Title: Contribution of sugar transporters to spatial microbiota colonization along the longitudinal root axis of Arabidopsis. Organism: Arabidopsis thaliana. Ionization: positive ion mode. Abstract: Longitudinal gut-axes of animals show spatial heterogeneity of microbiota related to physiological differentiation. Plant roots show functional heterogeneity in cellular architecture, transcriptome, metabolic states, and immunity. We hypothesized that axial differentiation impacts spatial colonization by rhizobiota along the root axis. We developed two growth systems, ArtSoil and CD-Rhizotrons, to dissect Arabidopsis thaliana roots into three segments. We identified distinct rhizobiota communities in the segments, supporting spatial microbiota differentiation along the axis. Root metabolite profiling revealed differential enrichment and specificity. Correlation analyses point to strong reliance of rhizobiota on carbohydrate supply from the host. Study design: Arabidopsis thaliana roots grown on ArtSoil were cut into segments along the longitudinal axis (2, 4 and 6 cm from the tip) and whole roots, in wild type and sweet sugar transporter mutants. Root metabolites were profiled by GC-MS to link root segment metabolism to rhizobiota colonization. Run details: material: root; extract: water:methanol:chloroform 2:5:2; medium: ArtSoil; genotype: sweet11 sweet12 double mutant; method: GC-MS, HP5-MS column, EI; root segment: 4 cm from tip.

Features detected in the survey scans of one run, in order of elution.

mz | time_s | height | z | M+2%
158.0 | 1075 | 1.3e3 | - | -
231.0 | 1075 | 1.8e3 | - | -
67.0 | 1077 | 1.5e3 | - | -
285.2 | 1081 | 2.4e3 | 1 | -
267.1 | 1081 | 1.4e3 | - | -
417.1 | 1081 | 1.7e3 | 1 | 29
245.0 | 1081 | 1.5e3 | - | -
315.1 | 1083 | 2.5e3 | 1 | 22
299.0 | 1083 | 5.4e3 | 1 | 20
387.1 | 1083 | 4.9e3 | 1 | -
357.1 | 1083 | 1.7e3 | 1 | 25
247.0 | 1083 | 2.4e3 | 1 | -
389.1 | 1083 | 1.6e3 | 1 | -
129.0 | 1087 | 4.4e3 | - | -
112.0 | 1087 | 1.4e3 | - | -
305.1 | 1090 | 1.6e3 | 1 | -
217.1 | 1091 | 7.7e3 | - | -
204.1 | 1091 | 5.3e3 | - | -
292.1 | 1091 | 2.1e3 | 1 | 18
219.0 | 1091 | 2.1e3 | - | -
143.0 | 1091 | 1.3e3 | - | -
375.1 | 1091 | 1.7e3 | 1 | 25
239.1 | 1092 | 6.4e3 | 1 | 8
96.0 | 1093 | 2.1e3 | - | -
284.0 | 1094 | 1.7e3 | - | -
267.9 | 1094 | 1.3e3 | - | -
295.1 | 1094 | 6.9e3 | - | -
431.1 | 1094 | 6.7e3 | 1 | -
505.1 | 1094 | 4.2e3 | 1 | 20
266.9 | 1094 | 3.7e3 | - | -
342.0 | 1094 | 3.2e3 | - | -
296.1 | 1094 | 2.6e3 | - | -
325.0 | 1094 | 2.5e3 | 1 | -
433.1 | 1094 | 2.1e3 | 1 | 24
399.0 | 1094 | 1.9e3 | 1 | -
343.0 | 1094 | 1.8e3 | 1 | -
67.0 | 1094 | 1.7e3 | - | -
370.1 | 1094 | 1.5e3 | - | -
339.0 | 1094 | 1.3e3 | - | -
430.1 | 1094 | 1.2e4 | - | -
503.1 | 1094 | 1.1e4 | 1 | -
341.0 | 1094 | 7.1e3 | - | -
415.0 | 1094 | 3.8e3 | 1 | 28
401.0 | 1094 | 3.5e3 | - | -
369.1 | 1094 | 3.1e3 | - | -
326.9 | 1094 | 2.9e3 | 1 | 29
265.0 | 1094 | 2.6e3 | 1 | -
87.0 | 1094 | 1.8e3 | - | -
297.0 | 1094 | 1.6e3 | - | -
145.0 | 1094 | 1.5e3 | - | -
205.1 | 1095 | 5.4e3 | - | -
97.0 | 1095 | 1.7e3 | - | -
279.0 | 1095 | 1.7e3 | - | -
401.9 | 1095 | 1.5e3 | - | -
189.0 | 1095 | 1.3e3 | - | -
331.1 | 1095 | 4.9e3 | - | -
307.1 | 1095 | 3.5e3 | 1 | -
259.0 | 1095 | 2.6e3 | - | -
262.1 | 1095 | 2.1e3 | - | -
332.1 | 1095 | 2.1e3 | - | -
333.1 | 1095 | 1.4e3 | - | -
217.1 | 1095 | 9.9e3 | 1 | 18
191.0 | 1095 | 8.5e3 | 1 | 22
204.1 | 1095 | 3.8e3 | - | -
319.1 | 1095 | 2.6e3 | 1 | 24
305.1 | 1095 | 2.5e3 | 1 | -
421.2 | 1095 | 2.3e3 | 1 | 28
89.0 | 1095 | 1.4e3 | - | -
206.0 | 1095 | 1.3e3 | - | -
106.9 | 1097 | 1.3e3 | - | -
145.0 | 1102 | 1.7e3 | - | -
117.0 | 1102 | 4.8e3 | - | -
369.3 | 1102 | 3.3e3 | 1 | 13
132.0 | 1102 | 2.9e3 | - | -
331.0 | 1105 | 1.7e3 | - | -
307.1 | 1105 | 1.5e3 | 1 | -
182.0 | 1109 | 1.4e3 | - | -
197.0 | 1111 | 1.7e3 | - | -
299.0 | 1113 | 7.5e3 | 1 | 19
387.1 | 1113 | 4.0e3 | 1 | -
389.1 | 1113 | 2.4e3 | 1 | 18
243.0 | 1113 | 1.4e3 | - | -
264.9 | 1113 | 1.3e3 | - | -
315.1 | 1113 | 9.2e3 | 1 | 20
217.1 | 1113 | 6.3e3 | - | -
343.0 | 1113 | 1.4e3 | - | -
305.1 | 1113 | 1.3e3 | - | -
204.0 | 1114 | 4.5e3 | - | -
201.0 | 1115 | 1.4e3 | - | -
129.0 | 1115 | 3.0e3 | - | -
245.0 | 1116 | 1.7e3 | - | -
295.0 | 1118 | 2.1e3 | 1 | 14
221.1 | 1118 | 4.1e3 | 1 | 15
205.0 | 1118 | 1.9e3 | - | -
361.1 | 1119 | 1.8e3 | 1 | 24
204.1 | 1119 | 5.4e3 | - | -
218.0 | 1120 | 2.2e3 | - | -
201.0 | 1123 | 1.6e3 | - | -
361.1 | 1126 | 1.6e3 | - | -
245.0 | 1126 | 1.6e3 | - | -
430.2 | 1126 | 4.1e3 | 1 | 23
360.1 | 1126 | 3.7e3 | - | -
205.1 | 1127 | 3.1e3 | - | -
520.2 | 1127 | 2.2e3 | 1 | -
165.0 | 1133 | 2.9e3 | - | -
204.0 | 1137 | 7.4e3 | - | -
361.1 | 1137 | 4.0e3 | 1 | 16
72.0 | 1140 | 1.5e3 | - | -
129.0 | 1140 | 4.0e3 | - | -
115.0 | 1140 | 2.4e3 | - | -
289.1 | 1140 | 2.1e3 | - | -
215.0 | 1141 | 2.0e3 | - | -
130.0 | 1141 | 3.6e3 | - | -
407.2 | 1141 | 2.1e3 | 1 | -
243.0 | 1141 | 1.9e3 | - | -
259.0 | 1141 | 1.6e3 | - | -
113.0 | 1141 | 1.5e3 | - | -
169.0 | 1141 | 1.9e3 | - | -
156.0 | 1142 | 1.3e3 | - | -
247.0 | 1142 | 1.4e3 | - | -
118.0 | 1142 | 1.3e3 | - | -
366.1 | 1142 | 1.3e3 | - | -
159.0 | 1142 | 1.2e3 | - | -
273.1 | 1142 | 6.7e3 | 1 | 15
319.1 | 1142 | 3.5e3 | 1 | 15
231.1 | 1142 | 3.0e3 | - | -
245.1 | 1142 | 2.5e3 | - | -
189.0 | 1142 | 2.1e3 | - | -
183.0 | 1142 | 2.0e3 | - | -
143.0 | 1142 | 1.9e3 | - | -
155.0 | 1142 | 1.7e3 | - | -
229.0 | 1142 | 1.5e3 | - | -
83.0 | 1142 | 1.3e3 | - | -
117.0 | 1142 | 7.6e3 | - | -
363.2 | 1142 | 7.1e3 | 1 | 15
191.0 | 1142 | 6.4e3 | 1 | -
218.1 | 1142 | 3.7e3 | - | -
219.0 | 1142 | 1.9e3 | - | -
257.0 | 1142 | 1.9e3 | - | -
383.3 | 1142 | 1.7e3 | - | -
157.0 | 1143 | 2.4e3 | - | -
116.0 | 1144 | 2.4e3 | - | -
161.0 | 1144 | 1.4e3 | - | -
271.0 | 1146 | 1.6e3 | - | -
169.0 | 1146 | 1.7e3 | - | -
361.1 | 1146 | 5.2e3 | 1 | 18
172.1 | 1146 | 2.5e3 | - | -
200.0 | 1146 | 1.3e3 | - | -
243.0 | 1146 | 1.4e3 | - | -
193.0 | 1147 | 1.6e3 | - | -
341.0 | 1148 | 1.0e4 | - | -
505.1 | 1148 | 4.2e3 | 1 | 21
342.0 | 1148 | 4.0e3 | - | -
205.0 | 1148 | 3.5e3 | - | -
265.0 | 1148 | 3.0e3 | - | -
343.0 | 1148 | 2.6e3 | 1 | 22
339.0 | 1148 | 1.9e3 | - | -
460.9 | 1148 | 1.8e3 | 1 | -
417.0 | 1148 | 1.7e3 | 1 | -
403.0 | 1148 | 1.5e3 | 1 | -
325.9 | 1148 | 1.3e3 | - | -
503.1 | 1148 | 1.1e4 | - | -
504.1 | 1148 | 6.3e3 | - | -
267.0 | 1148 | 5.8e3 | 1 | 22
369.1 | 1148 | 5.3e3 | 1 | 27
415.0 | 1148 | 4.7e3 | 1 | -
326.9 | 1148 | 4.6e3 | 1 | -
400.9 | 1148 | 4.4e3 | - | -
324.9 | 1148 | 2.7e3 | - | -
398.9 | 1148 | 2.5e3 | 1 | -
279.0 | 1148 | 2.3e3 | - | -
401.9 | 1148 | 2.0e3 | - | -
145.0 | 1148 | 1.8e3 | - | -
359.0 | 1148 | 1.6e3 | 1 | -
489.0 | 1148 | 1.4e3 | 1 | -
475.0 | 1148 | 1.8e3 | - | -
577.2 | 1148 | 1.4e3 | - | -
96.9 | 1154 | 1.5e3 | - | -
217.1 | 1155 | 8.1e3 | - | -
129.0 | 1155 | 2.7e3 | - | -
232.0 | 1155 | 1.3e3 | - | -
204.0 | 1155 | 7.2e3 | - | -
218.0 | 1155 | 2.3e3 | - | -
175.0 | 1155 | 2.3e3 | - | -
205.0 | 1155 | 2.3e3 | - | -
305.1 | 1155 | 1.7e3 | 1 | 20
361.1 | 1157 | 1.3e3 | - | -
203.1 | 1160 | 1.9e3 | - | -
145.0 | 1160 | 1.3e3 | - | -
371.3 | 1160 | 8.5e3 | 1 | -
239.2 | 1160 | 1.7e3 | 1 | -
116.0 | 1160 | 1.4e3 | - | -
361.1 | 1167 | 2.6e3 | - | -
326.9 | 1170 | 1.3e3 | - | -
68.0 | 1171 | 1.9e3 | - | -
295.0 | 1171 | 1.7e3 | - | -
70.0 | 1171 | 1.6e3 | - | -
116.0 | 1171 | 1.6e3 | - | -
346.1 | 1171 | 1.6e3 | - | -
156.0 | 1171 | 1.4e3 | - | -
218.1 | 1171 | 9.9e3 | - | -
232.1 | 1171 | 5.5e3 | - | -
221.0 | 1171 | 3.8e3 | 1 | 19
345.1 | 1171 | 3.4e3 | - | -
355.1 | 1171 | 2.5e3 | 1 | 26
247.1 | 1171 | 2.3e3 | - | -
283.0 | 1171 | 1.7e3 | 1 | -
157.0 | 1171 | 1.7e3 | - | -
142.0 | 1171 | 1.7e3 | - | -
100.0 | 1171 | 1.6e3 | - | -
445.2 | 1171 | 1.6e3 | 1 | 27
158.0 | 1171 | 1.4e3 | - | -
212.0 | 1171 | 1.4e3 | - | -
220.0 | 1171 | 1.4e3 | - | -
374.1 | 1171 | 1.3e3 | - | -
214.0 | 1171 | 1.3e3 | - | -
369.1 | 1171 | 1.3e3 | 1 | 28
245.1 | 1171 | 1.3e3 | - | -
246.1 | 1171 | 7.1e3 | - | -
219.1 | 1171 | 3.3e3 | - | -
128.0 | 1171 | 2.7e3 | - | -
373.2 | 1171 | 2.4e3 | - | -
260.1 | 1171 | 2.3e3 | - | -
273.1 | 1171 | 2.3e3 | 1 | -
233.1 | 1171 | 1.7e3 | - | -
258.1 | 1171 | 1.6e3 | - | -
316.0 | 1172 | 1.4e3 | - | -
97.0 | 1174 | 1.4e3 | - | -
132.0 | 1175 | 3.7e3 | - | -
117.0 | 1175 | 5.8e3 | 1 | 27
397.3 | 1175 | 3.1e3 | 1 | 15
145.0 | 1175 | 2.5e3 | - | -
204.1 | 1180 | 4.8e3 | - | -
129.1 | 1186 | 7.2e3 | - | -
96.9 | 1188 | 1.4e3 | - | -
167.0 | 1197 | 1.8e3 | - | -
101.0 | 1197 | 5.9e3 | - | -
232.1 | 1197 | 5.2e3 | - | -
81.0 | 1197 | 4.8e3 | - | -
227.1 | 1197 | 4.6e3 | - | -
163.0 | 1197 | 4.3e3 | - | -
115.0 | 1197 | 4.0e3 | - | -
141.0 | 1197 | 3.8e3 | - | -
89.0 | 1197 | 3.8e3 | - | -
255.0 | 1197 | 3.4e3 | - | -
102.1 | 1197 | 3.4e3 | - | -
303.1 | 1197 | 3.0e3 | - | -
181.0 | 1197 | 2.6e3 | - | -
87.0 | 1197 | 2.6e3 | - | -
242.1 | 1197 | 2.4e3 | - | -
187.0 | 1197 | 2.2e3 | - | -
99.0 | 1197 | 2.1e3 | - | -
373.1 | 1197 | 1.4e3 | - | -
353.0 | 1197 | 1.4e3 | - | -
181.9 | 1197 | 1.3e3 | - | -
203.0 | 1198 | 1.1e4 | - | -
215.1 | 1198 | 1.1e4 | - | -
321.2 | 1198 | 9.7e3 | 1 | 17
206.1 | 1198 | 9.2e3 | - | -
369.1 | 1198 | 8.9e3 | 1 | 28
291.1 | 1198 | 8.7e3 | - | -
450.2 | 1198 | 7.7e3 | - | -
347.1 | 1198 | 7.6e3 | 1 | 25
247.1 | 1198 | 7.2e3 | 1 | 27
190.1 | 1198 | 6.0e3 | - | -
241.1 | 1198 | 6.0e3 | - | -
306.1 | 1198 | 6.0e3 | - | -
293.1 | 1198 | 5.7e3 | - | -
183.0 | 1198 | 5.4e3 | - | -
177.0 | 1198 | 4.8e3 | 1 | 25
142.0 | 1198 | 4.6e3 | - | -
317.1 | 1198 | 4.1e3 | - | -
109.0 | 1198 | 4.0e3 | - | -
116.0 | 1198 | 4.0e3 | - | -
175.0 | 1198 | 3.9e3 | - | -
173.0 | 1198 | 3.7e3 | - | -
292.1 | 1198 | 3.7e3 | - | -
201.1 | 1198 | 3.4e3 | - | -
436.2 | 1198 | 3.3e3 | - | -
153.0 | 1198 | 2.9e3 | - | -
417.1 | 1198 | 2.6e3 | 1 | 16
139.0 | 1198 | 2.5e3 | - | -
304.1 | 1198 | 2.4e3 | - | -
294.1 | 1198 | 2.1e3 | - | -
128.1 | 1198 | 2.0e3 | - | -
460.9 | 1198 | 2.0e3 | - | -
335.1 | 1198 | 1.9e3 | 1 | -
234.0 | 1198 | 1.9e3 | - | -
464.2 | 1198 | 1.8e3 | - | -
228.1 | 1198 | 1.8e3 | - | -
275.1 | 1198 | 1.8e3 | - | -
413.0 | 1198 | 1.6e3 | 1 | -
184.0 | 1198 | 1.5e3 | - | -
374.1 | 1198 | 1.5e3 | - | -
250.9 | 1198 | 1.3e3 | - | -
278.1 | 1198 | 1.3e3 | - | -
345.1 | 1198 | 9.4e3 | 1 | -
267.0 | 1198 | 9.3e3 | 1 | 24
401.0 | 1198 | 7.4e3 | 1 | 29
415.0 | 1198 | 7.3e3 | 1 | -
145.0 | 1198 | 6.2e3 | - | -
233.1 | 1198 | 6.0e3 | - | -
327.0 | 1198 | 5.6e3 | 1 | -
265.0 | 1198 | 5.3e3 | - | -
435.2 | 1198 | 5.2e3 | - | -
199.0 | 1198 | 4.9e3 | 1 | -
324.9 | 1198 | 4.2e3 | 1 | -
307.1 | 1198 | 4.1e3 | - | -
279.0 | 1198 | 4.0e3 | - | -
113.0 | 1198 | 3.9e3 | - | -
399.0 | 1198 | 3.2e3 | - | -
156.0 | 1198 | 2.9e3 | - | -
359.1 | 1198 | 2.9e3 | - | -
161.0 | 1198 | 2.8e3 | - | -
463.1 | 1198 | 2.8e3 | - | -
318.1 | 1198 | 2.8e3 | - | -
339.0 | 1198 | 2.7e3 | - | -
489.1 | 1198 | 2.6e3 | 1 | -
202.0 | 1198 | 2.3e3 | - | -
185.0 | 1198 | 1.8e3 | - | -
577.1 | 1198 | 1.8e3 | 1 | -
277.1 | 1198 | 1.8e3 | - | -
266.0 | 1198 | 1.7e3 | - | -
308.1 | 1198 | 1.7e3 | - | -
280.1 | 1198 | 1.6e3 | - | -
88.0 | 1198 | 1.5e3 | - | -
256.0 | 1198 | 1.5e3 | - | -
400.0 | 1198 | 1.5e3 | - | -
467.2 | 1198 | 1.5e3 | - | -
290.0 | 1198 | 1.4e3 | - | -
154.0 | 1198 | 1.4e3 | - | -
235.0 | 1198 | 1.3e3 | - | -
505.1 | 1198 | 4.9e3 | 1 | 17
289.1 | 1198 | 3.3e3 | - | -
263.0 | 1198 | 2.4e3 | - | -
458.9 | 1198 | 1.8e3 | 1 | -
535.0 | 1198 | 1.5e3 | 1 | 27
405.0 | 1198 | 1.3e3 | 1 | -
475.0 | 1198 | 2.1e3 | 1 | -
197.0 | 1199 | 5.7e3 | 1 | -
284.0 | 1200 | 2.3e3 | - | -
213.1 | 1201 | 3.7e3 | 1 | -
111.1 | 1201 | 3.4e3 | - | -
95.0 | 1201 | 3.1e3 | - | -
145.0 | 1201 | 2.9e3 | - | -
247.1 | 1201 | 2.8e3 | 1 | -
159.0 | 1201 | 2.4e3 | - | -
201.1 | 1201 | 7.3e3 | 1 | -
313.2 | 1201 | 4.6e3 | 1 | -
329.2 | 1201 | 4.1e3 | 1 | -
97.0 | 1201 | 3.7e3 | - | -
83.0 | 1201 | 3.3e3 | - | -
98.0 | 1201 | 2.3e3 | - | -
297.2 | 1201 | 2.1e3 | - | -
139.1 | 1201 | 1.9e3 | - | -
112.0 | 1201 | 1.6e3 | - | -
172.0 | 1201 | 1.4e3 | - | -
123.0 | 1201 | 1.4e3 | - | -
82.0 | 1201 | 1.4e3 | - | -
84.0 | 1201 | 1.8e3 | - | -
469.3 | 1201 | 1.4e3 | 1 | -
97.0 | 1206 | 4.3e3 | - | -
145.0 | 1206 | 4.1e3 | - | -
159.0 | 1206 | 3.6e3 | - | -
112.1 | 1206 | 3.3e3 | - | -
70.0 | 1206 | 3.1e3 | - | -
143.0 | 1206 | 3.0e3 | - | -
246.1 | 1206 | 2.8e3 | - | -
91.0 | 1206 | 2.6e3 | - | -
171.0 | 1206 | 1.9e3 | - | -
170.0 | 1206 | 1.6e3 | - | -
329.2 | 1206 | 6.4e3 | 1 | -
111.1 | 1206 | 6.4e3 | - | -
83.1 | 1206 | 5.3e3 | - | -
71.1 | 1206 | 5.2e3 | - | -
132.0 | 1206 | 4.1e3 | - | -
95.0 | 1206 | 3.5e3 | - | -
98.0 | 1206 | 3.3e3 | - | -
231.1 | 1206 | 2.8e3 | - | -
157.0 | 1206 | 2.4e3 | - | -
99.0 | 1206 | 2.2e3 | - | -
123.0 | 1206 | 2.1e3 | - | -
215.1 | 1206 | 1.7e3 | - | -
201.1 | 1206 | 9.4e3 | 1 | -
313.2 | 1206 | 7.7e3 | 1 | 12
129.0 | 1206 | 7.1e3 | - | -
117.0 | 1206 | 7.0e3 | - | -
213.1 | 1206 | 4.2e3 | - | -
247.1 | 1206 | 3.3e3 | 1 | -
139.0 | 1206 | 3.1e3 | - | -
169.1 | 1206 | 3.1e3 | - | -
109.1 | 1206 | 2.6e3 | - | -
84.0 | 1206 | 2.4e3 | - | -
82.0 | 1206 | 2.3e3 | - | -
173.0 | 1206 | 2.3e3 | - | -
172.0 | 1206 | 2.0e3 | - | -
228.1 | 1206 | 1.8e3 | - | -
68.0 | 1206 | 1.4e3 | - | -
257.1 | 1206 | 1.3e3 | - | -
204.1 | 1207 | 1.0e4 | - | -
